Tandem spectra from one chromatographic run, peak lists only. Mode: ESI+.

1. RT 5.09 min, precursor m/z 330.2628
MZ <- c(93.033, 107.049, 130.051, 133.091, 147.077, 149.059, 179.140, 223.150, 279.239, 293.223, 296.209, 311.235, 311.918, 312.227)
i <- c(28, 26, 61, 27, 35, 100, 29, 29, 28, 26, 33, 31, 30, 27)

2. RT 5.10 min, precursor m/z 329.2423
MZ <- c(98.984, 101.068, 129.065, 130.049, 130.077, 147.074, 182.063, 183.175, 295.224, 295.293, 311.227, 312.215, 313.223, 329.247)
i <- c(16, 20, 48, 100, 21, 58, 16, 37, 16, 14, 34, 14, 17, 75)

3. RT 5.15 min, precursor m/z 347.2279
MZ <- c(97.106, 120.098, 139.074, 143.107, 161.133, 203.120, 248.087, 250.995, 263.083, 285.097, 287.196, 294.235, 345.162, 347.231)
i <- c(39, 38, 30, 34, 32, 33, 35, 29, 32, 28, 32, 28, 33, 100)

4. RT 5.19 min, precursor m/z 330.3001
MZ <- c(98.066, 123.119, 149.057, 154.120, 155.109, 173.112, 265.270, 266.214, 276.265, 277.220, 294.279, 311.240, 312.286, 330.296)
i <- c(40, 38, 100, 41, 40, 40, 38, 40, 46, 41, 99, 54, 51, 57)

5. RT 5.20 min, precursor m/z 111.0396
MZ <- c(79.020, 87.004, 88.024, 96.008, 97.032, 99.975)
i <- c(75, 15, 100, 52, 77, 30)

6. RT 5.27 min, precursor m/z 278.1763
MZ <- c(125.092, 131.083, 149.129, 163.102, 165.958, 170.097, 186.131, 202.117, 233.133, 243.127, 253.126, 255.094, 260.163, 278.177)
i <- c(29, 28, 23, 26, 32, 26, 25, 27, 25, 32, 21, 28, 100, 54)

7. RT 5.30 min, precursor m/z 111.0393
MZ <- c(79.019, 87.002, 88.020, 95.126, 96.012, 99.013, 102.033)
i <- c(100, 32, 25, 8, 68, 91, 95)

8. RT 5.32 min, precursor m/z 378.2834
MZ <- c(95.085, 109.098, 113.095, 127.112, 145.086, 173.121, 177.060, 177.103, 179.146, 201.147, 217.145, 232.072, 250.079, 259.209)
i <- c(58, 53, 49, 57, 64, 79, 69, 55, 72, 100, 53, 55, 49, 53)

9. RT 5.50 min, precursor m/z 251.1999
MZ <- c(169.126, 179.110, 181.120, 191.022, 191.179, 192.184, 193.158, 217.107, 220.161, 224.274, 233.182, 234.188, 251.199)
i <- c(34, 41, 41, 30, 38, 30, 42, 24, 34, 24, 14, 43, 100)

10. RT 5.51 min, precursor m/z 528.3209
MZ <- c(80.054, 107.085, 109.064, 111.114, 133.083, 161.136, 165.127, 183.100, 193.122, 221.136, 287.171, 287.239, 463.072, 526.386)
i <- c(78, 75, 89, 78, 80, 89, 100, 79, 75, 93, 78, 77, 83, 75)

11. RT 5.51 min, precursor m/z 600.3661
MZ <- c(80.054, 127.068, 133.085, 151.085, 183.121, 186.130, 234.142, 241.166, 295.208, 321.113, 344.306, 534.290, 545.317, 549.380)
i <- c(100, 71, 71, 79, 66, 61, 61, 63, 61, 80, 62, 66, 64, 68)

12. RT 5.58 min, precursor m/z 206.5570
MZ <- c(85.081, 105.034, 106.041, 124.085, 179.000, 189.093, 191.094, 194.927, 195.049, 197.013, 201.011, 202.001, 204.058, 204.077)
i <- c(36, 100, 74, 27, 35, 35, 30, 36, 59, 53, 25, 29, 43, 24)

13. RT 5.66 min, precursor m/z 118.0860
MZ <- c(92.121, 118.087)
i <- c(34, 100)

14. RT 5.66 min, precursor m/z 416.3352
MZ <- c(125.095, 129.056, 133.002, 149.132, 151.146, 204.925, 251.077, 297.213, 299.125, 311.125, 351.242, 396.229, 400.132, 416.341)
i <- c(44, 49, 63, 44, 51, 59, 43, 55, 50, 46, 47, 43, 44, 100)

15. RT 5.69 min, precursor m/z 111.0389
MZ <- c(74.974, 79.023, 79.067, 88.023, 89.891, 91.029, 96.014, 101.091, 109.039)
i <- c(48, 65, 9, 100, 51, 41, 52, 19, 44)

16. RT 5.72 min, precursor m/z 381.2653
MZ <- c(112.074, 116.074, 179.172, 190.084, 236.001, 256.180, 273.309, 303.133, 316.198, 321.199, 329.204, 345.273, 361.222, 379.257)
i <- c(74, 87, 89, 84, 82, 74, 81, 77, 84, 95, 76, 85, 90, 100)

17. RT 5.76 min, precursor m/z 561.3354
MZ <- c(118.083, 155.111, 183.102, 213.128, 219.094, 221.135, 249.834, 265.134, 279.120, 345.191, 462.271, 543.382, 544.390, 552.856)
i <- c(50, 59, 56, 58, 50, 95, 52, 52, 52, 56, 56, 70, 100, 49)

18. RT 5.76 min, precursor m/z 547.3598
MZ <- c(97.068, 123.119, 124.080, 146.102, 157.091, 212.135, 274.117, 307.171, 390.240, 414.959, 481.099, 488.320, 545.314, 545.349)
i <- c(62, 48, 51, 54, 48, 68, 52, 53, 52, 49, 48, 70, 64, 100)

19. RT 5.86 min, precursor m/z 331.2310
MZ <- c(95.087, 97.064, 123.120, 125.065, 145.874, 149.059, 175.113, 187.108, 200.878, 264.145, 271.202, 272.205, 273.082, 313.095)
i <- c(41, 33, 45, 46, 43, 100, 54, 37, 33, 36, 97, 34, 40, 39)

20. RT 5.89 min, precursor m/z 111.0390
MZ <- c(74.972, 82.021, 96.006, 97.027, 99.013)
i <- c(76, 80, 70, 100, 94)

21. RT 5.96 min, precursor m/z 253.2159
MZ <- c(83.086, 95.085, 97.101, 105.070, 133.102, 139.112, 151.136, 165.126, 191.176, 217.193, 219.210, 235.207, 236.207, 253.213)
i <- c(29, 61, 64, 26, 37, 28, 27, 42, 29, 100, 39, 55, 51, 68)

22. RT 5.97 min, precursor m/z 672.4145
MZ <- c(146.092, 155.096, 177.111, 189.131, 211.129, 213.127, 261.173, 351.298, 415.243, 487.285, 535.320, 609.325, 660.405, 669.408)
i <- c(40, 46, 43, 45, 42, 51, 41, 40, 100, 45, 43, 41, 48, 50)

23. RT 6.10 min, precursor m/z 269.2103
MZ <- c(95.085, 98.070, 99.083, 105.071, 121.100, 139.074, 154.095, 163.145, 201.042, 223.217, 224.203, 250.195, 251.195, 269.207)
i <- c(69, 66, 71, 53, 72, 63, 59, 75, 67, 100, 54, 64, 60, 94)

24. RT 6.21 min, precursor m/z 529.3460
MZ <- c(89.065, 125.057, 140.056, 198.222, 212.170, 274.905, 304.190, 451.123, 461.132, 474.360, 511.355, 527.335, 527.406, 529.350)
i <- c(27, 27, 30, 25, 26, 38, 26, 37, 28, 25, 27, 41, 26, 100)

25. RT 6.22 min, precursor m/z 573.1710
MZ <- c(99.045, 106.037, 111.072, 125.093, 291.191, 296.329, 369.307, 380.321, 445.224, 510.326, 540.363, 547.317, 547.769, 573.175)
i <- c(14, 18, 15, 15, 17, 18, 16, 15, 20, 16, 17, 15, 14, 100)

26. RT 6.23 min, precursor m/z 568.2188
MZ <- c(133.101, 149.063, 161.090, 195.094, 208.136, 219.138, 251.149, 341.103, 354.213, 389.224, 390.209, 507.854, 565.368, 566.339)
i <- c(41, 100, 46, 39, 51, 38, 37, 78, 37, 43, 46, 51, 61, 41)

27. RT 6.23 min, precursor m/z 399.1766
MZ <- c(95.085, 125.099, 140.070, 151.094, 152.098, 153.088, 227.210, 314.141, 319.284, 320.283, 345.181, 379.239, 380.791, 399.180)
i <- c(60, 52, 54, 100, 50, 54, 63, 51, 95, 54, 54, 59, 60, 59)

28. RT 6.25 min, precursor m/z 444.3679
MZ <- c(97.100, 123.046, 129.054, 139.107, 148.060, 151.112, 298.204, 301.163, 301.225, 357.134, 367.286, 395.259, 426.310, 444.364)
i <- c(22, 25, 32, 20, 22, 22, 19, 19, 24, 19, 23, 19, 20, 100)

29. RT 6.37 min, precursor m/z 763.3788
MZ <- c(99.045, 124.078, 155.096, 168.103, 177.100, 190.117, 280.131, 365.137, 387.250, 419.304, 421.230, 459.229, 524.133, 531.124)
i <- c(31, 56, 37, 33, 29, 30, 30, 56, 30, 46, 100, 31, 31, 29)

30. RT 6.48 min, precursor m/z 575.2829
MZ <- c(121.035, 146.098, 168.106, 177.119, 205.084, 228.173, 278.138, 319.221, 401.326, 425.732, 455.327, 495.387, 559.363, 575.284)
i <- c(10, 11, 12, 9, 13, 8, 9, 9, 10, 10, 19, 13, 9, 100)

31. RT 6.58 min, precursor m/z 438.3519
MZ <- c(101.057, 124.083, 138.054, 255.208, 337.230, 341.210, 356.398, 359.267, 359.301, 366.664, 373.175, 390.786, 419.181, 421.312)
i <- c(89, 99, 70, 68, 72, 70, 73, 100, 87, 79, 69, 78, 79, 70)

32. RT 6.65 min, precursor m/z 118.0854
MZ <- c(97.733, 118.087)
i <- c(2, 100)

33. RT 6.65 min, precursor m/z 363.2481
MZ <- c(102.948, 136.073, 189.000, 223.120, 264.261, 298.179, 313.257, 345.006, 345.276, 347.214, 349.284, 361.227, 361.254, 363.253)
i <- c(44, 42, 65, 59, 62, 52, 52, 43, 38, 38, 43, 54, 63, 100)

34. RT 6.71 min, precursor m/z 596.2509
MZ <- c(122.102, 140.068, 149.062, 164.080, 193.086, 215.143, 255.233, 267.100, 343.163, 369.125, 430.787, 533.982, 536.383, 552.202)
i <- c(41, 90, 90, 100, 56, 49, 43, 43, 41, 43, 47, 42, 45, 44)

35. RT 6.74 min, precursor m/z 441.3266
MZ <- c(85.105, 121.102, 133.084, 140.069, 141.084, 144.074, 188.099, 199.135, 221.142, 340.210, 340.712, 416.261, 432.818, 433.319)
i <- c(40, 44, 61, 100, 40, 46, 43, 39, 37, 56, 38, 41, 65, 57)

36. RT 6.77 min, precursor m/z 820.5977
MZ <- c(89.059, 97.104, 124.074, 133.087, 168.108, 223.159, 229.159, 271.164, 326.252, 413.188, 786.528, 789.564, 817.502, 820.597)
i <- c(37, 28, 26, 59, 23, 23, 23, 28, 24, 26, 26, 23, 27, 100)

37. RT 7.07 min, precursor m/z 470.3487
MZ <- c(122.067, 124.083, 133.086, 134.089, 221.182, 227.126, 232.130, 235.180, 318.227, 362.222, 370.296, 451.363, 462.334, 464.818)
i <- c(53, 55, 100, 53, 54, 56, 68, 57, 60, 53, 63, 74, 68, 65)

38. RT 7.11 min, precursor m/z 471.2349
MZ <- c(111.078, 125.100, 163.148, 195.119, 199.121, 203.175, 212.979, 300.102, 300.232, 362.728, 452.413, 455.337, 469.409, 471.233)
i <- c(7, 9, 9, 9, 8, 7, 8, 7, 8, 8, 7, 7, 9, 100)

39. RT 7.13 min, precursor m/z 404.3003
MZ <- c(93.072, 97.103, 119.089, 125.096, 140.068, 180.981, 199.130, 217.144, 359.245, 360.248, 387.269, 388.266, 396.279, 404.305)
i <- c(38, 41, 38, 73, 38, 48, 63, 96, 98, 54, 100, 41, 40, 38)

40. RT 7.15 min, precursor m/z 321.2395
MZ <- c(89.058, 97.098, 165.088, 210.958, 211.169, 219.174, 227.192, 227.222, 250.249, 257.199, 274.183, 315.188, 319.225, 321.237)
i <- c(30, 16, 17, 13, 19, 13, 18, 17, 20, 19, 13, 25, 17, 100)

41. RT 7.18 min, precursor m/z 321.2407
MZ <- c(99.078, 107.084, 135.117, 183.119, 188.086, 194.009, 221.183, 261.171, 277.250, 303.182, 304.259, 315.170, 319.222, 321.238)
i <- c(36, 47, 37, 34, 39, 52, 34, 39, 38, 60, 34, 34, 51, 100)

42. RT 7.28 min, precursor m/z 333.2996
MZ <- c(85.100, 89.058, 90.059, 133.085, 149.080, 151.097, 219.165, 250.935, 251.232, 255.233, 269.235, 281.246, 317.266, 331.303)
i <- c(39, 100, 38, 47, 42, 64, 32, 32, 39, 39, 32, 40, 34, 37)

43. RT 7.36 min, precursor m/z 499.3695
MZ <- c(111.049, 111.076, 147.855, 170.096, 243.152, 274.167, 301.329, 308.218, 340.207, 413.305, 480.410, 491.364, 497.361, 499.374)
i <- c(44, 44, 50, 42, 44, 48, 45, 44, 46, 55, 47, 49, 100, 95)

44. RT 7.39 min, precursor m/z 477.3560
MZ <- c(97.100, 149.061, 173.078, 206.161, 221.140, 236.178, 243.155, 280.230, 301.214, 347.326, 362.727, 363.245, 469.348, 469.846)
i <- c(54, 59, 61, 58, 55, 59, 69, 59, 55, 55, 74, 59, 100, 57)

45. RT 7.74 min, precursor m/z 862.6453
MZ <- c(117.091, 133.087, 193.166, 195.063, 196.131, 251.039, 339.241, 406.936, 519.269, 550.363, 594.411, 621.411, 780.630, 862.645)
i <- c(13, 34, 15, 14, 13, 13, 14, 14, 16, 13, 13, 13, 14, 100)

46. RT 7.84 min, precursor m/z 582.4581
MZ <- c(124.027, 133.084, 149.061, 283.261, 284.265, 301.210, 301.253, 371.315, 384.995, 504.401, 565.425, 579.428, 580.388, 582.456)
i <- c(13, 23, 14, 100, 22, 44, 14, 16, 15, 13, 14, 20, 13, 67)

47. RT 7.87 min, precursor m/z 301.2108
MZ <- c(95.881, 111.118, 177.110, 202.139, 220.190, 222.230, 229.159, 240.233, 258.255, 259.252, 276.265, 283.180, 285.163, 301.210)
i <- c(5, 5, 4, 5, 4, 5, 5, 4, 5, 8, 4, 4, 6, 100)

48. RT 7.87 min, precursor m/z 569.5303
MZ <- c(101.059, 133.087, 140.063, 155.106, 203.087, 239.080, 313.207, 314.216, 332.160, 334.134, 485.329, 567.361, 567.436, 569.531)
i <- c(9, 10, 10, 13, 11, 14, 28, 12, 11, 10, 10, 19, 10, 100)

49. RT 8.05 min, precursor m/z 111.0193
MZ <- c(97.008, 98.517, 99.508, 99.530, 100.511, 100.532, 108.516, 109.518)
i <- c(33, 64, 50, 47, 100, 37, 42, 64)

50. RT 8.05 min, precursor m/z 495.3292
MZ <- c(83.083, 124.076, 143.109, 145.088, 216.193, 240.240, 255.229, 309.811, 381.341, 420.228, 458.356, 480.284, 493.352, 495.327)
i <- c(13, 13, 25, 13, 16, 17, 12, 15, 12, 13, 12, 13, 14, 100)

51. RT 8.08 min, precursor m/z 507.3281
MZ <- c(89.061, 95.087, 117.061, 143.105, 147.121, 163.910, 174.992, 177.113, 197.075, 298.296, 474.346, 490.316, 491.365, 507.330)
i <- c(22, 19, 18, 19, 21, 21, 21, 20, 26, 21, 18, 18, 18, 100)

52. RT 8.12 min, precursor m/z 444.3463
MZ <- c(117.095, 154.122, 160.133, 166.125, 187.150, 193.160, 196.131, 201.168, 279.230, 309.199, 364.327, 442.323, 442.335, 444.347)
i <- c(18, 19, 22, 19, 19, 19, 27, 19, 23, 19, 19, 25, 29, 100)

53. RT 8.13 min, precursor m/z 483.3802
MZ <- c(97.104, 105.081, 177.121, 191.066, 259.119, 316.117, 321.166, 345.210, 436.368, 463.405, 464.413, 481.245, 481.366, 483.383)
i <- c(30, 26, 25, 24, 21, 27, 23, 24, 34, 22, 26, 22, 100, 74)

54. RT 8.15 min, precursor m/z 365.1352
MZ <- c(90.974, 97.100, 109.107, 133.101, 149.025, 163.906, 179.087, 189.006, 219.221, 252.879, 288.693, 335.189, 349.322, 365.137)
i <- c(34, 40, 48, 31, 75, 38, 35, 35, 47, 42, 47, 35, 51, 100)

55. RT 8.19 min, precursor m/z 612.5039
MZ <- c(89.060, 97.104, 133.088, 177.110, 187.102, 267.165, 283.153, 283.263, 340.208, 494.291, 595.478, 596.475, 609.417, 612.511)
i <- c(29, 23, 34, 35, 31, 27, 25, 28, 24, 27, 36, 31, 29, 100)

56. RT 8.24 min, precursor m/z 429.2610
MZ <- c(81.068, 157.086, 167.107, 167.136, 255.233, 256.234, 276.254, 290.255, 329.250, 357.258, 371.146, 383.304, 392.848, 429.260)
i <- c(80, 52, 71, 75, 57, 63, 63, 56, 71, 65, 54, 66, 54, 100)

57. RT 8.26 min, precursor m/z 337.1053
MZ <- c(89.056, 109.101, 180.217, 203.011, 215.143, 325.789, 335.338)
i <- c(70, 100, 9, 71, 57, 41, 36)

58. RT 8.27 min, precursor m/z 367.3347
MZ <- c(122.973, 146.103, 147.116, 157.101, 159.118, 184.893, 195.166, 201.154, 282.999, 309.164, 346.885, 365.136, 365.257, 367.331)
i <- c(42, 45, 56, 50, 58, 34, 43, 45, 50, 57, 35, 100, 38, 86)

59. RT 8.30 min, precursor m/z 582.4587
MZ <- c(97.102, 124.094, 176.151, 195.132, 221.138, 283.267, 298.204, 356.192, 421.338, 445.291, 464.720, 494.406, 579.538, 582.458)
i <- c(23, 25, 18, 23, 19, 21, 19, 18, 22, 18, 18, 20, 28, 100)

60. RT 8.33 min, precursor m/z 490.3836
MZ <- c(115.111, 117.092, 149.131, 159.141, 173.154, 193.141, 197.117, 214.161, 231.205, 251.203, 251.253, 291.221, 328.255, 474.360)
i <- c(100, 66, 56, 44, 64, 47, 41, 59, 60, 46, 42, 42, 41, 42)

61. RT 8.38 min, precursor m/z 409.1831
MZ <- c(116.051, 147.111, 172.115, 174.123, 189.011, 204.086, 205.112, 224.134, 270.238, 291.269, 381.225, 389.326, 407.303, 407.368)
i <- c(20, 17, 100, 17, 19, 20, 24, 18, 22, 14, 15, 17, 16, 27)

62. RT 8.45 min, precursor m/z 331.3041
MZ <- c(97.098, 99.063, 104.079, 105.069, 117.070, 149.059, 151.065, 158.104, 247.170, 251.174, 275.251, 286.107, 313.197, 313.306)
i <- c(34, 62, 43, 34, 28, 100, 38, 37, 31, 29, 29, 34, 41, 48)

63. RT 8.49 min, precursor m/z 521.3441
MZ <- c(109.105, 115.109, 117.094, 133.091, 231.198, 269.726, 270.218, 301.722, 311.295, 505.411, 511.903, 513.407, 519.364, 521.344)
i <- c(7, 8, 9, 6, 10, 8, 6, 6, 7, 7, 6, 6, 6, 100)

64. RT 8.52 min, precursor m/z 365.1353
MZ <- c(99.114, 133.103, 159.116, 161.979, 167.074, 200.988, 231.192, 276.879, 289.802, 298.853, 319.285, 346.186, 351.245, 365.139)
i <- c(32, 36, 25, 23, 25, 24, 23, 25, 29, 26, 26, 24, 24, 100)

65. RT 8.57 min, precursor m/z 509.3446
MZ <- c(87.082, 115.118, 143.114, 149.025, 159.135, 174.143, 194.076, 231.216, 233.173, 381.334, 384.266, 385.237, 507.366, 509.348)
i <- c(27, 33, 27, 29, 28, 34, 29, 31, 27, 35, 33, 27, 29, 100)

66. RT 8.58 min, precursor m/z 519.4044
MZ <- c(95.025, 101.097, 115.110, 117.093, 144.134, 173.154, 214.151, 231.194, 234.183, 249.208, 369.265, 425.330, 511.396, 513.360)
i <- c(21, 20, 47, 41, 19, 100, 30, 30, 20, 23, 36, 19, 22, 32)

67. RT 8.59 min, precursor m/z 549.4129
MZ <- c(89.062, 97.100, 110.069, 115.112, 133.085, 145.102, 177.111, 177.158, 317.702, 417.251, 541.399, 543.881, 547.364, 547.375)
i <- c(49, 55, 54, 47, 89, 54, 54, 49, 100, 57, 98, 61, 69, 70)

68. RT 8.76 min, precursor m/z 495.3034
MZ <- c(127.115, 134.105, 159.115, 161.098, 163.152, 249.153, 265.160, 285.842, 311.177, 449.382, 450.394, 482.884, 493.353, 495.304)
i <- c(22, 19, 20, 25, 29, 20, 22, 23, 25, 23, 20, 20, 35, 100)

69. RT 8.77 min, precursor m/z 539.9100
MZ <- c(101.103, 115.110, 173.154, 174.118, 174.159, 175.130, 191.781, 205.084, 214.156, 231.191, 252.882, 261.181, 328.086, 384.800)
i <- c(71, 100, 53, 58, 58, 78, 62, 58, 65, 50, 74, 47, 47, 49)

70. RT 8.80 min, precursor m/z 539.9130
MZ <- c(76.073, 101.099, 115.112, 133.082, 140.065, 175.130, 235.184, 255.119, 269.718, 360.218, 405.730, 482.352, 494.712, 528.003)
i <- c(80, 69, 100, 50, 58, 79, 49, 56, 65, 49, 53, 59, 57, 58)

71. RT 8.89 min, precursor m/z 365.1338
MZ <- c(151.099, 184.889, 226.949, 282.805, 296.859, 319.277, 320.867, 336.898, 343.240, 347.174, 347.322, 360.006, 363.212, 365.136)
i <- c(25, 34, 22, 20, 23, 22, 20, 34, 40, 28, 21, 20, 23, 100)

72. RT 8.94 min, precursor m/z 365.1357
MZ <- c(89.064, 90.980, 111.118, 137.061, 252.883, 261.802, 267.139, 292.750, 295.119, 298.863, 319.285, 347.317, 363.220, 365.135)
i <- c(30, 34, 31, 33, 44, 33, 29, 35, 31, 27, 34, 38, 33, 100)

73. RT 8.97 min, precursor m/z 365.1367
MZ <- c(80.944, 90.978, 132.121, 209.987, 234.231, 241.188, 297.844, 315.043, 319.310, 320.811, 320.860)
i <- c(55, 100, 11, 59, 93, 86, 64, 57, 89, 82, 48)

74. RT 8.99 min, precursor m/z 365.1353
MZ <- c(95.083, 101.057, 158.960, 173.013, 179.090, 186.899, 190.899, 199.947, 217.101, 227.177, 243.103, 294.133, 344.726, 348.286)
i <- c(53, 100, 60, 52, 48, 46, 62, 52, 56, 48, 61, 49, 55, 44)

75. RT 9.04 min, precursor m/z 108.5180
MZ <- c(90.155, 108.518)
i <- c(10, 100)

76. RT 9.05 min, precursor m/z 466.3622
MZ <- c(81.095, 105.036, 127.144, 149.061, 150.064, 163.075, 173.149, 194.165, 269.241, 283.263, 284.264, 346.781, 368.295, 447.415)
i <- c(39, 71, 33, 100, 37, 55, 60, 33, 61, 63, 50, 41, 35, 37)

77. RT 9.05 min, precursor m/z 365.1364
MZ <- c(90.976, 120.018, 133.085, 151.095, 158.965, 184.892, 190.907, 227.960, 275.017, 320.867, 347.281, 348.316, 348.364, 365.134)
i <- c(39, 28, 25, 24, 35, 59, 28, 32, 36, 30, 23, 28, 25, 100)

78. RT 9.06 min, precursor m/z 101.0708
MZ <- c(101.015, 101.072)
i <- c(62, 100)

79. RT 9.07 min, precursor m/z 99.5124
MZ <- c(89.003, 90.665, 98.010, 99.513)
i <- c(53, 33, 74, 100)

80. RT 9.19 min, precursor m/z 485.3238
MZ <- c(133.087, 141.091, 145.102, 165.127, 203.178, 232.906, 257.222, 269.167, 278.894, 369.354, 370.393, 427.157, 439.376, 485.325)
i <- c(19, 18, 17, 23, 20, 17, 21, 18, 18, 36, 20, 19, 22, 100)

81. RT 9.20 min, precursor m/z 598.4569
MZ <- c(117.090, 125.095, 157.101, 157.118, 164.919, 173.153, 230.147, 270.215, 334.269, 435.119, 521.329, 581.237, 595.451, 596.460)
i <- c(80, 26, 25, 29, 42, 100, 32, 28, 45, 26, 26, 51, 26, 26)

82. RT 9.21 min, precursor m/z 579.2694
MZ <- c(115.116, 142.937, 163.178, 164.921, 166.917, 166.938, 210.925, 309.231, 327.212, 391.239, 549.483, 577.415, 577.517, 579.263)
i <- c(8, 25, 8, 100, 20, 9, 20, 8, 8, 9, 9, 11, 12, 24)

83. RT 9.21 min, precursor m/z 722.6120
MZ <- c(85.098, 113.129, 131.090, 133.082, 164.919, 195.158, 241.215, 255.198, 255.232, 256.235, 304.840, 367.354, 390.346, 722.617)
i <- c(19, 15, 17, 19, 25, 19, 19, 16, 100, 25, 16, 18, 16, 64)

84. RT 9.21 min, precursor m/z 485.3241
MZ <- c(97.061, 113.088, 137.133, 195.105, 215.195, 245.031, 245.090, 279.007, 370.349, 415.029, 425.691, 427.777, 483.396, 485.329)
i <- c(20, 26, 21, 17, 24, 18, 21, 18, 20, 21, 21, 19, 43, 100)

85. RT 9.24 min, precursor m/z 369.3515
MZ <- c(99.114, 102.904, 110.108, 137.128, 149.132, 175.152, 201.166, 203.175, 231.062, 253.888, 273.253, 296.168, 367.350, 369.354)
i <- c(44, 56, 44, 48, 43, 54, 55, 51, 44, 45, 43, 37, 42, 100)

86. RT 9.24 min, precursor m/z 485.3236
MZ <- c(107.090, 158.077, 159.116, 177.108, 189.167, 191.025, 219.215, 243.213, 280.896, 287.192, 325.205, 362.243, 483.407, 485.322)
i <- c(24, 29, 25, 22, 24, 25, 26, 22, 28, 28, 19, 21, 21, 100)

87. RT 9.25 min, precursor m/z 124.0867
MZ <- c(108.068, 124.086)
i <- c(13, 100)

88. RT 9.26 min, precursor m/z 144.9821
MZ <- c(103.957, 121.965, 123.084, 144.980)
i <- c(36, 100, 6, 99)

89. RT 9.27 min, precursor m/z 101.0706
MZ <- c(76.932, 78.317, 91.502, 101.073)
i <- c(61, 6, 42, 100)

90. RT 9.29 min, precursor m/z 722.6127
MZ <- c(109.099, 161.118, 164.920, 176.136, 186.120, 227.196, 255.232, 296.809, 359.943, 512.281, 628.429, 685.572, 720.644, 722.619)
i <- c(17, 18, 37, 20, 21, 18, 100, 16, 20, 16, 20, 17, 16, 52)

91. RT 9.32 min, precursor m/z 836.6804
MZ <- c(113.052, 177.169, 191.201, 219.212, 267.231, 268.231, 281.248, 282.252, 306.893, 331.259, 390.256, 560.078, 681.511, 836.672)
i <- c(31, 31, 30, 30, 32, 38, 100, 41, 36, 31, 28, 28, 36, 70)

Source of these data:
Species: Homo sapiens
MS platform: maXis
Method: C18 positive ESI, maXis Q-TOF
Clinical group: healthy
Time: week 9
Material: skin swab, Face
Treatment: personal products resumed
Title: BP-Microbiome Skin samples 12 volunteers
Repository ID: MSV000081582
